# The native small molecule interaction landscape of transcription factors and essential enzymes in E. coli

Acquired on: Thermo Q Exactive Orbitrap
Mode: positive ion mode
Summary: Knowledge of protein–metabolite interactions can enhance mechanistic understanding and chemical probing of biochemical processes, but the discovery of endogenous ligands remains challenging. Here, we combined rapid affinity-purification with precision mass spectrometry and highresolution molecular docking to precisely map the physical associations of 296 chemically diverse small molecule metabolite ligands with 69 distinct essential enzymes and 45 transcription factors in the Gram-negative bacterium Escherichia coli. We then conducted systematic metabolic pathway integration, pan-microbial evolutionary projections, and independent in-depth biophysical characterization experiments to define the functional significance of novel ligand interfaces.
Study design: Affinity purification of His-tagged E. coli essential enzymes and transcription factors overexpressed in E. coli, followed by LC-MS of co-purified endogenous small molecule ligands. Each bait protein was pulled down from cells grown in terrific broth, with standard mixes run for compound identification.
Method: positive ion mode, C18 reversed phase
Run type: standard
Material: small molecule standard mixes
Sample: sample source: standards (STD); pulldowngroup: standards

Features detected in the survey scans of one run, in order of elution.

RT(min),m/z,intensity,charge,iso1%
4.52,344.178,1.1e5,-,-
4.52,399.146,7.8e4,-,-
4.52,345.227,5.7e4,-,-
4.52,210.972,5.6e4,-,-
4.52,313.135,4.8e4,-,-
4.52,198.185,4.2e4,-,-
4.52,296.899,3.6e4,-,-
4.52,183.175,3.5e4,-,-
4.52,233.074,3.0e4,-,-
4.54,318.301,3.5e5,1,23
4.54,427.118,2.8e5,1,24
4.54,327.078,2.3e5,-,-
4.54,318.281,2.0e5,1,20
4.54,291.195,8.4e4,-,-
4.54,239.128,6.8e4,-,-
4.54,263.164,6.3e4,-,-
4.54,317.285,5.6e4,-,-
4.54,219.601,4.4e4,-,-
4.54,322.952,4.2e4,-,-
4.54,347.125,3.0e4,-,-
4.55,406.193,3.4e5,1,31
4.55,362.327,3.1e5,1,21
4.55,277.180,2.5e5,-,-
4.55,272.259,1.9e5,-,-
4.55,161.096,1.5e5,-,-
4.55,299.162,1.1e5,-,-
4.55,254.248,1.1e5,-,-
4.55,221.118,8.5e4,-,-
4.55,415.190,8.0e4,-,-
4.55,342.990,7.4e4,-,-
4.55,178.964,6.9e4,-,-
4.55,333.115,6.3e4,-,-
4.55,295.929,5.5e4,-,-
4.55,186.185,5.2e4,-,-
4.57,406.353,2.5e5,-,-
4.57,296.222,1.7e5,1,32
4.57,203.107,1.5e5,-,-
4.57,282.884,1.1e5,-,-
4.57,301.178,6.7e4,-,-
4.57,237.960,5.8e4,-,-
4.57,286.871,5.4e4,-,-
4.57,311.222,5.3e4,-,-
4.57,351.215,4.7e4,-,-
4.57,367.121,4.2e4,-,-
4.57,392.288,3.6e4,-,-
4.57,324.877,3.3e4,-,-
4.57,351.253,3.3e4,-,-
4.57,353.232,3.0e4,-,-
4.59,450.379,1.6e5,1,26
4.59,291.159,1.3e5,-,-
4.59,417.150,1.1e5,-,-
4.59,257.151,7.5e4,-,-
4.59,353.105,7.2e4,-,-
4.59,335.094,6.5e4,-,-
4.59,217.156,6.0e4,-,-
4.59,315.098,5.3e4,-,-
4.59,256.960,5.0e4,-,-
4.59,298.274,5.0e4,-,-
4.59,192.979,4.2e4,-,-
4.59,313.238,4.0e4,-,-
4.59,390.146,4.0e4,-,-
4.59,183.138,2.6e4,-,-
4.59,182.978,2.6e4,-,-
4.61,404.117,4.2e5,-,-
4.61,573.275,3.9e5,1,33
4.61,351.136,3.2e5,-,-
4.61,322.144,2.6e5,1,31
4.61,618.113,2.0e5,-,-
4.61,559.259,1.9e5,-,-
4.61,319.079,1.4e5,-,-
4.61,202.086,1.3e5,-,-
4.61,531.217,1.2e5,-,-
4.61,494.405,9.8e4,-,-
4.61,538.432,6.2e4,-,-
4.61,437.194,5.2e4,-,-
4.61,309.908,4.2e4,-,-
4.61,257.081,4.1e4,-,-
4.61,175.075,3.9e4,-,-
4.61,284.237,3.4e4,-,-
4.61,282.222,3.4e4,-,-
4.61,191.143,2.6e4,-,-
4.61,191.000,2.4e4,-,-
4.62,212.237,3.6e5,1,15
4.62,247.206,2.4e5,1,20
4.62,274.255,2.3e5,-,-
4.62,738.257,1.5e5,1,44
4.62,317.173,8.8e4,-,-
4.62,273.258,5.3e4,-,-
4.62,309.243,4.0e4,-,-
4.62,299.222,3.5e4,-,-
4.62,364.834,3.0e4,-,-
4.62,399.348,2.8e4,-,-
4.62,309.169,2.6e4,-,-
4.64,244.264,2.5e5,1,18
4.64,327.253,9.2e4,-,-
4.64,367.247,5.5e4,-,-
4.64,361.201,3.7e4,-,-
4.64,255.196,3.4e4,-,-
4.64,349.237,3.1e4,-,-
4.64,315.149,3.0e4,-,-
4.64,257.211,2.9e4,-,-
4.66,167.034,1.2e5,-,-
4.66,379.085,1.0e5,-,-
4.66,287.222,7.5e4,-,-
4.66,272.855,5.4e4,-,-
4.66,289.141,5.4e4,-,-
4.66,351.091,3.4e4,-,-
4.66,335.183,2.6e4,-,-
4.67,455.385,6.6e4,-,-
4.67,345.137,4.6e4,-,-
4.67,303.087,4.1e4,-,-
4.67,343.191,4.1e4,-,-
4.67,301.238,4.0e4,-,-
4.69,343.296,1.4e5,-,-
4.69,240.233,1.1e5,-,-
4.69,431.156,8.8e4,-,-
4.71,366.262,5.7e4,-,-
4.71,225.185,5.1e4,-,-
4.71,270.316,4.5e4,-,-
4.71,326.269,3.6e4,-,-
4.71,474.244,3.1e4,-,-
4.71,341.233,3.0e4,-,-
4.71,175.148,2.2e4,-,-
4.73,163.076,5.7e4,-,-
4.73,323.221,5.5e4,-,-
4.73,417.139,4.4e4,-,-
4.73,381.226,3.6e4,-,-
4.73,177.993,3.3e4,-,-
4.73,335.166,2.6e4,-,-
4.73,226.181,2.6e4,-,-
4.73,225.132,2.4e4,-,-
4.73,165.128,2.2e4,-,-
4.73,334.171,2.1e4,-,-
4.75,186.222,1.4e5,-,-
4.75,288.254,1.1e5,-,-
4.75,214.253,1.0e5,-,-
4.75,213.233,4.2e4,-,-
4.75,311.240,3.4e4,-,-
4.75,287.164,3.1e4,-,-
4.75,375.218,2.5e4,-,-
4.75,197.190,2.2e4,-,-
4.77,207.175,5.7e4,-,-
4.77,355.285,5.1e4,-,-
4.77,277.111,4.3e4,-,-
4.77,367.265,3.7e4,-,-
4.77,391.248,2.5e4,-,-
4.77,385.295,2.5e4,-,-
4.77,205.970,2.3e4,-,-
4.79,350.058,2.3e5,-,-
4.79,269.248,1.8e5,-,-
4.79,200.238,1.1e5,-,-
4.79,321.109,8.0e4,-,-
4.79,291.231,6.5e4,-,-
4.79,403.249,6.3e4,-,-
4.79,336.087,5.9e4,-,-
4.79,381.263,3.4e4,-,-
4.79,193.971,3.0e4,-,-
4.79,305.211,2.9e4,-,-
4.79,289.155,2.7e4,-,-
4.79,407.279,2.7e4,-,-
4.79,283.210,2.4e4,-,-
4.79,369.282,2.2e4,-,-
4.80,351.066,9.6e4,-,-
4.80,671.168,8.1e4,-,-
4.80,310.202,7.8e4,-,-
4.80,223.097,6.5e4,-,-
4.80,238.098,4.2e4,-,-
4.80,334.077,4.0e4,-,-
4.80,325.238,3.4e4,-,-
4.82,335.126,1.5e5,-,-
4.82,313.144,1.1e5,-,-
4.82,335.258,2.8e4,-,-
4.82,311.259,2.3e4,-,-
4.82,319.245,2.1e4,-,-
4.82,293.248,2.1e4,-,-
4.84,200.201,2.4e5,-,-
4.84,373.201,5.3e4,-,-
4.84,312.081,4.6e4,-,-
4.84,389.138,4.1e4,-,-
4.84,337.274,3.9e4,-,-
4.84,241.142,2.2e4,-,-
4.86,445.257,2.6e5,1,26
4.86,163.039,2.1e5,-,-
4.86,191.086,2.0e5,-,-
4.86,150.027,1.7e5,-,-
4.86,315.196,1.2e5,-,-
4.86,181.050,1.2e5,-,-
4.86,406.109,6.9e4,-,-
4.86,363.112,6.6e4,-,-
4.86,420.088,5.2e4,-,-
4.86,377.089,5.1e4,-,-
4.86,324.217,4.9e4,-,-
4.86,285.168,3.6e4,-,-
4.86,307.264,3.0e4,-,-
4.86,269.138,2.5e4,-,-
4.86,345.336,2.4e4,-,-
4.86,349.274,2.3e4,-,-
4.88,233.154,1.2e5,-,-
4.88,383.205,7.4e4,-,-
4.88,239.095,4.5e4,-,-
